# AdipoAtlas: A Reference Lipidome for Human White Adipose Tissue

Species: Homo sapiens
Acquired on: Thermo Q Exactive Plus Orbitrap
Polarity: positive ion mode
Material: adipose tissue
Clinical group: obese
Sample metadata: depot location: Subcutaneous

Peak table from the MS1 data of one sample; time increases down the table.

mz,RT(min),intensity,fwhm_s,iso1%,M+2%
166.123,0.50,1.8e6,3,-,-
315.193,0.50,1.7e6,2,-,-
149.082,0.50,1.6e6,3,-,-
117.103,0.50,1.6e6,2,-,-
190.109,0.50,1.5e6,3,-,-
292.177,0.50,1.5e6,2,-,-
345.229,0.50,1.5e6,2,-,-
155.081,0.50,1.5e6,3,-,-
194.154,0.50,1.5e6,4,-,-
215.129,0.50,1.5e6,3,-,-
130.159,0.51,5.8e5,3,-,-
214.084,0.57,7.0e5,10,-,-
210.058,0.59,1.3e6,115,12,-
214.085,0.62,6.4e5,15,-,-
100.076,0.64,6.0e6,6,-,-
214.095,0.68,6.4e5,11,-,-
167.013,0.72,8.9e5,17,-,-
125.986,0.73,1.5e6,16,-,-
100.076,0.79,5.6e6,3,-,-
214.084,0.80,6.9e5,7,-,-
214.085,0.80,6.1e5,19,-,-
105.954,0.81,5.8e5,8,-,-
125.986,0.82,1.4e6,6,-,-
214.095,0.82,5.7e5,17,-,-
167.013,0.82,8.2e5,5,-,-
288.922,0.87,6.6e5,22,-,-
607.373,0.94,1.2e6,9,-,-
483.635,0.95,2.6e6,8,66,-
439.609,0.95,1.0e6,9,54,-
203.053,0.95,9.1e5,7,-,-
503.795,0.95,7.0e5,9,-,-
525.809,0.95,6.9e5,10,-,-
154.059,0.95,6.7e5,8,-,-
507.794,0.95,6.3e5,6,-,-
315.204,0.95,6.0e5,8,-,-
562.344,0.95,5.6e6,7,56,-
102.092,0.95,2.6e6,80,-,-
468.959,0.95,2.2e6,7,72,-
430.265,0.95,2.1e6,9,-,-
365.105,0.95,1.5e6,9,-,-
608.847,0.95,1.4e6,6,24,-
355.722,0.95,1.4e6,8,-,-
557.012,0.95,9.4e5,7,-,-
485.287,0.95,8.9e5,5,77,-
653.375,0.95,7.9e5,5,-,-
415.241,0.95,6.7e5,9,-,-
514.637,0.95,6.3e5,6,85,-
500.297,0.95,6.2e5,5,-,-
529.807,0.95,6.1e5,3,-,-
551.820,0.95,5.8e5,5,-,-
540.330,0.96,5.5e6,8,47,-
628.383,0.96,5.4e6,8,64,-
352.898,0.96,3.9e6,5,-,-
694.422,0.96,1.9e6,7,75,-
185.065,0.96,1.8e6,7,-,-
154.098,0.96,1.8e6,8,-,-
556.860,0.96,1.8e6,4,-,-
512.986,0.96,1.7e6,9,105,-
243.942,0.96,1.6e6,5,-,-
527.661,0.96,1.4e6,8,87,-
284.910,0.96,1.4e6,5,-,-
459.267,0.96,1.3e6,8,51,-
716.435,0.96,1.2e6,8,-,-
408.252,0.96,1.2e6,9,-,-
542.808,0.96,1.2e6,5,74,-
674.887,0.96,8.4e5,5,-,-
390.733,0.96,7.5e5,10,-,-
738.449,0.96,7.4e5,6,73,-
490.869,0.96,6.8e5,4,-,-
411.234,0.96,6.6e5,9,-,-
657.385,0.96,6.6e5,8,-,-
206.894,0.96,6.3e5,4,-,-
342.869,0.96,6.1e5,3,-,-
410.856,0.96,6.1e5,4,-,-
584.357,0.97,6.1e6,8,61,-
606.370,0.97,6.1e6,7,61,-
566.889,0.97,4.2e6,5,13,-
159.028,0.97,4.0e6,12,-,-
420.885,0.97,4.0e6,4,-,-
496.304,0.97,3.9e6,8,50,-
474.291,0.97,3.1e6,8,47,-
488.872,0.97,2.8e6,4,-,-
346.222,0.97,2.8e6,7,19,-
132.077,0.97,2.6e6,10,-,-
452.278,0.97,2.4e6,8,45,-
498.310,0.97,2.3e6,8,90,-
702.863,0.97,1.9e6,5,-,-
150.113,0.97,1.8e6,9,-,-
302.196,0.97,1.7e6,8,-,-
446.260,0.97,1.6e6,9,-,-
564.821,0.97,1.5e6,6,55,-
630.860,0.97,1.4e6,5,66,-
354.895,0.97,1.4e6,5,-,-
422.882,0.97,1.3e6,5,-,-
107.967,0.97,1.3e6,5,-,-
350.196,0.97,1.3e6,8,-,-
525.307,0.97,1.3e6,7,-,-
520.795,0.97,1.2e6,5,49,-
624.847,0.97,1.2e6,4,-,-
470.611,0.97,1.1e6,7,58,-
609.309,0.97,1.0e6,5,-,-
363.162,0.97,1.0e6,7,-,-
221.170,0.97,1.0e6,9,-,-
565.283,0.97,9.6e5,6,-,-
613.359,0.97,9.4e5,8,-,-
534.312,0.97,9.2e5,8,-,-
401.724,0.97,8.7e5,6,46,-
335.724,0.97,7.3e5,9,-,-
487.791,0.97,7.2e5,4,-,-
569.315,0.97,7.0e5,6,-,-
780.458,0.97,6.9e5,7,-,-
447.904,0.97,6.8e5,4,-,-
455.936,0.97,6.1e5,5,-,-
432.742,0.97,5.8e5,5,-,-
760.822,0.97,5.8e5,4,-,-
311.929,0.97,5.7e5,3,-,-
399.246,0.98,5.4e6,8,9,-
518.317,0.98,4.8e6,8,49,-
246.206,0.98,4.8e6,7,15,-
604.354,0.98,4.4e6,8,29,-
650.396,0.98,4.3e6,8,68,-
421.259,0.98,3.9e6,9,41,-
137.046,0.98,3.7e6,13,-,-
355.220,0.98,3.4e6,9,-,-
672.409,0.98,3.4e6,7,69,-
140.105,0.98,2.6e6,6,-,-
634.876,0.98,2.6e6,5,16,-
155.054,0.98,2.5e6,9,-,-
273.117,0.98,2.4e6,8,-,-
361.169,0.98,2.2e6,6,-,-
402.233,0.98,2.1e6,10,24,-
379.249,0.98,2.0e6,9,-,-
465.286,0.98,1.9e6,9,47,-
586.834,0.98,1.8e6,4,55,-
454.284,0.98,1.4e6,7,70,-
652.873,0.98,1.4e6,4,-,-
629.386,0.98,1.3e6,7,46,-
542.337,0.98,1.3e6,8,72,-
547.320,0.98,1.2e6,7,52,-
393.209,0.98,1.2e6,6,-,-
503.294,0.98,1.2e6,9,-,-
490.286,0.98,1.2e6,9,-,-
521.257,0.98,1.2e6,5,-,-
599.390,0.98,1.2e6,9,-,-
770.851,0.98,1.1e6,4,-,-
499.962,0.98,1.1e6,5,-,-
487.299,0.98,1.1e6,9,60,-
368.720,0.98,1.0e6,9,-,-
437.254,0.98,1.0e6,7,42,-
405.196,0.98,1.0e6,6,-,-
609.349,0.98,1.0e6,5,-,-
481.262,0.98,9.8e5,5,-,-
357.698,0.98,9.7e5,5,-,-
194.117,0.98,9.5e5,8,-,-
591.346,0.98,9.4e5,9,64,-
476.769,0.98,9.3e5,6,48,-
172.094,0.98,9.2e5,6,-,-
407.189,0.98,9.2e5,5,-,-
635.372,0.98,9.1e5,7,45,-
379.711,0.98,9.0e5,7,-,-
154.984,0.98,8.6e5,6,-,-
357.737,0.98,7.8e5,10,-,-
696.438,0.98,7.7e5,7,-,-
692.834,0.98,7.4e5,5,-,-
352.232,0.98,7.4e5,11,-,-
578.339,0.98,7.3e5,10,-,-
838.838,0.98,7.2e5,4,-,-
367.208,0.98,6.7e5,9,-,-
140.068,0.98,6.7e5,7,-,-
291.070,0.98,6.6e5,8,-,-
454.755,0.98,6.4e5,4,89,-
206.175,0.98,5.6e5,7,-,-
136.048,0.99,5.1e6,8,-,-
560.328,0.99,5.0e6,8,26,-
305.157,0.99,4.8e6,6,12,-
377.233,0.99,4.8e6,9,44,-
314.181,0.99,4.4e6,9,12,-
564.359,0.99,4.2e6,9,28,-
275.110,0.99,4.2e6,7,11,-
516.302,0.99,4.2e6,9,-,-
648.380,0.99,3.7e6,8,-,-
231.084,0.99,3.5e6,8,-,-
608.385,0.99,3.0e6,8,30,-
443.273,0.99,2.7e6,9,45,-
317.143,0.99,2.5e6,8,-,-
319.136,0.99,2.5e6,7,-,-
692.406,0.99,2.4e6,8,33,-
327.201,0.99,1.9e6,8,-,-
346.707,0.99,1.7e6,8,31,-
192.160,0.99,1.6e6,8,-,-
652.412,0.99,1.5e6,7,36,-
481.281,0.99,1.3e6,7,45,-
736.432,0.99,1.3e6,7,38,-
184.108,0.99,1.3e6,8,-,-
297.154,0.99,1.3e6,10,-,-
569.333,0.99,1.3e6,9,59,-
243.685,0.99,1.2e6,8,-,-
437.236,0.99,1.1e6,6,-,-
106.087,0.99,1.1e6,11,-,-
423.275,0.99,1.0e6,9,-,-
477.231,0.99,1.0e6,5,-,-
345.152,0.99,8.6e5,8,-,-
433.205,0.99,8.4e5,7,-,-
389.178,0.99,7.9e5,6,-,-
242.926,0.99,7.9e5,6,-,-
716.936,0.99,7.8e5,9,53,-
423.737,0.99,7.3e5,6,-,-
187.058,0.99,7.1e5,9,-,-
622.365,0.99,6.5e5,7,-,-
278.186,0.99,6.5e5,10,-,-
229.091,0.99,6.4e5,10,-,-
557.346,0.99,6.1e5,8,-,-
181.010,0.99,6.0e5,8,-,-
178.144,0.99,5.8e5,7,-,-
253.066,0.99,5.8e5,7,-,-
520.333,1.00,4.9e6,9,29,-
272.186,1.00,4.2e6,8,18,-
472.275,1.00,3.4e6,9,22,-
358.207,1.00,3.3e6,9,15,-
204.123,1.00,2.8e6,8,-,-
162.113,1.00,2.6e6,8,-,-
428.249,1.00,2.5e6,9,23,-
236.072,1.00,2.4e6,9,-,-
335.223,1.00,2.4e6,8,-,-
349.183,1.00,2.2e6,6,-,-
270.155,1.00,1.8e6,11,-,-
139.050,1.00,1.3e6,9,-,-
333.207,1.00,1.2e6,8,36,-
340.197,1.00,1.1e6,9,-,-
134.118,1.00,1.1e6,7,-,-
430.767,1.00,9.0e5,7,-,-
324.694,1.00,8.5e5,10,-,-
132.102,1.00,8.5e5,12,-,-
348.722,1.00,8.3e5,8,-,-
171.063,1.00,8.0e5,9,-,-
360.238,1.00,7.8e5,8,-,-
323.181,1.00,7.5e5,9,-,-
153.066,1.00,7.1e5,12,-,-
100.113,1.00,6.8e5,9,-,-
653.335,1.00,6.7e5,6,-,-
289.126,1.00,6.3e5,6,-,-
175.048,1.00,6.0e5,7,-,-
146.118,1.00,5.9e5,7,-,-
313.209,1.00,5.8e5,6,-,-
256.175,1.01,5.7e6,9,12,-
283.175,1.01,5.6e6,9,12,-
104.107,1.01,3.1e6,8,-,-
357.236,1.01,2.5e6,8,-,-
384.223,1.01,2.0e6,9,-,-
135.003,1.01,1.9e6,7,-,-
399.748,1.01,1.8e6,8,27,-
212.149,1.01,1.2e6,9,-,-
245.100,1.01,1.2e6,6,-,-
215.089,1.01,1.0e6,17,-,-
138.091,1.01,8.0e5,7,-,-
301.126,1.01,7.4e5,9,-,-
460.254,1.01,7.4e5,8,-,-
212.089,1.01,7.3e5,9,-,-
258.110,1.01,7.0e5,9,-,-
509.312,1.01,6.1e5,8,-,-
185.129,1.01,5.8e5,9,-,-
235.238,1.01,2.7e6,6,-,-
228.121,1.01,2.2e6,10,-,-
401.262,1.01,1.9e6,8,40,-
477.310,1.01,1.4e6,9,-,-
649.383,1.01,1.2e6,8,-,-
326.709,1.01,1.2e6,8,45,-
284.170,1.01,1.2e6,9,-,-
300.700,1.01,1.1e6,7,-,-
517.305,1.01,1.0e6,9,-,-
379.751,1.01,9.7e5,8,-,-
183.102,1.01,8.0e5,3,-,-
121.040,1.01,7.7e5,9,-,-
445.288,1.01,7.2e5,7,-,-
525.289,1.01,7.2e5,6,-,-
244.227,1.01,7.1e5,9,-,-
254.090,1.01,7.1e5,9,-,-
177.112,1.01,6.8e5,10,-,-
342.212,1.01,5.9e5,12,-,-
213.110,1.01,5.9e5,11,-,-
348.210,1.02,3.7e6,11,21,-
265.204,1.02,3.1e6,7,30,-
223.118,1.02,2.8e6,10,-,-
340.260,1.02,1.7e6,11,23,-
485.359,1.02,1.2e6,8,-,-
129.102,1.02,1.1e6,14,-,-
386.238,1.02,1.1e6,10,-,-
416.249,1.02,1.1e6,8,-,-
270.978,1.02,9.7e5,5,-,-
171.169,1.02,8.8e5,8,-,-
529.400,1.02,8.7e5,7,-,-
252.157,1.02,6.8e5,10,-,-
280.092,1.02,6.7e5,9,-,-
196.118,1.02,6.5e5,9,-,-
149.129,1.03,5.6e6,8,8,-
243.183,1.03,4.3e6,8,-,-
380.169,1.03,1.9e6,12,22,-
201.073,1.03,1.0e6,6,-,-
150.104,1.03,8.7e5,9,-,-
460.276,1.03,7.1e5,8,-,-
118.125,1.03,5.7e5,6,-,-
253.128,1.04,2.2e6,10,-,-
209.102,1.04,1.4e6,12,-,-
372.223,1.04,1.3e6,8,-,-
170.190,1.04,8.5e5,8,-,-
257.099,1.04,6.8e5,7,-,-
328.197,1.05,1.1e6,8,-,-
122.097,1.05,6.5e5,12,-,-
179.965,1.06,2.6e6,8,-,-
168.123,1.06,2.2e6,11,-,-
155.154,1.06,1.1e6,9,-,-
181.963,1.06,1.1e6,8,-,-
130.159,1.06,6.0e5,12,-,-
183.102,1.07,1.5e6,3,-,-
179.091,1.07,1.4e6,10,-,-
214.948,1.07,8.4e5,6,-,-
117.055,1.07,7.9e5,9,-,-
166.086,1.07,6.4e5,14,-,-
206.139,1.07,5.7e5,16,-,-
235.181,1.08,3.2e6,10,17,-
296.170,1.08,1.9e6,9,-,-
453.344,1.08,1.2e6,12,-,-
240.144,1.08,1.2e6,9,-,-
224.128,1.08,6.5e5,14,-,-
133.134,1.08,4.0e6,9,-,-
225.110,1.08,3.2e6,11,-,-
430.244,1.08,3.0e6,5,24,-
195.088,1.08,2.8e6,11,10,-
209.138,1.08,1.3e6,10,-,-
357.215,1.08,1.3e6,5,49,-
223.094,1.08,1.3e6,11,-,-
116.071,1.08,1.1e6,12,-,-
130.086,1.08,7.6e5,11,-,-
197.079,1.08,5.8e5,9,-,-
358.187,1.09,2.7e6,12,22,-
227.175,1.09,2.2e6,11,-,-
215.125,1.09,2.0e6,9,-,-
217.121,1.09,1.8e6,8,17,-
172.097,1.09,1.5e6,9,-,-
240.111,1.09,1.3e6,7,-,-
158.081,1.09,6.7e5,10,-,-
232.108,1.09,6.3e5,8,-,-
237.133,1.09,6.1e5,8,-,-
178.107,1.09,6.0e5,8,-,-
253.105,1.10,1.3e6,10,-,-
211.094,1.10,1.2e6,12,-,-
157.084,1.10,8.9e5,12,-,-
237.110,1.10,6.8e5,11,-,-
271.115,1.10,6.4e5,9,-,-
181.084,1.10,6.3e5,10,-,-
267.120,1.11,1.0e6,10,-,-
216.067,1.11,9.3e5,8,-,-
216.113,1.11,6.4e5,8,-,-
312.202,1.12,1.7e6,8,-,-
204.113,1.12,1.5e6,9,-,-
132.048,1.12,1.0e6,9,-,-
302.979,1.12,9.0e5,5,-,-
255.120,1.12,8.6e5,9,-,-
157.086,1.12,8.5e5,12,-,-
197.117,1.12,8.0e5,5,-,-
173.049,1.12,7.6e5,8,-,-
267.996,1.13,2.3e6,10,-,-
112.087,1.13,2.3e6,9,-,-
193.144,1.13,1.9e6,9,-,-
283.152,1.13,1.4e6,12,18,-
194.085,1.13,7.7e5,9,-,-
273.167,1.13,6.1e5,7,-,-
214.085,1.13,5.8e5,5,-,-
211.133,1.14,1.7e6,14,-,-
221.074,1.14,1.3e6,11,-,-
269.136,1.14,1.1e6,11,-,-
295.151,1.14,8.9e5,8,-,-
114.092,1.14,5.0e6,10,-,-
141.091,1.14,1.6e6,12,-,-
111.081,1.14,1.2e6,12,-,-
251.125,1.14,1.1e6,10,-,-
214.084,1.14,7.7e5,12,-,-
244.154,1.14,6.6e5,10,-,-
182.030,1.14,6.5e5,8,-,-
211.144,1.14,6.4e5,9,-,-
239.125,1.14,6.1e5,8,-,-
213.112,1.14,5.9e5,12,-,-
253.141,1.14,5.8e5,12,-,-
267.156,1.15,2.1e6,10,15,-
171.102,1.15,1.4e6,11,-,-
169.086,1.15,1.3e6,13,-,-
139.075,1.15,9.1e5,15,-,-
269.995,1.15,8.8e5,11,-,-
137.096,1.15,8.7e5,14,-,-
309.167,1.15,6.4e5,11,-,-
123.117,1.15,6.2e5,22,-,-
209.115,1.15,6.1e5,11,-,-
153.091,1.16,1.1e6,12,-,-
172.133,1.16,9.5e5,10,-,-
246.170,1.16,8.1e5,11,-,-
125.096,1.16,7.8e5,16,-,-
115.076,1.16,7.2e5,12,-,-
143.107,1.16,6.2e5,13,-,-
205.084,1.17,1.2e6,11,-,-
392.014,1.17,9.4e5,8,-,-
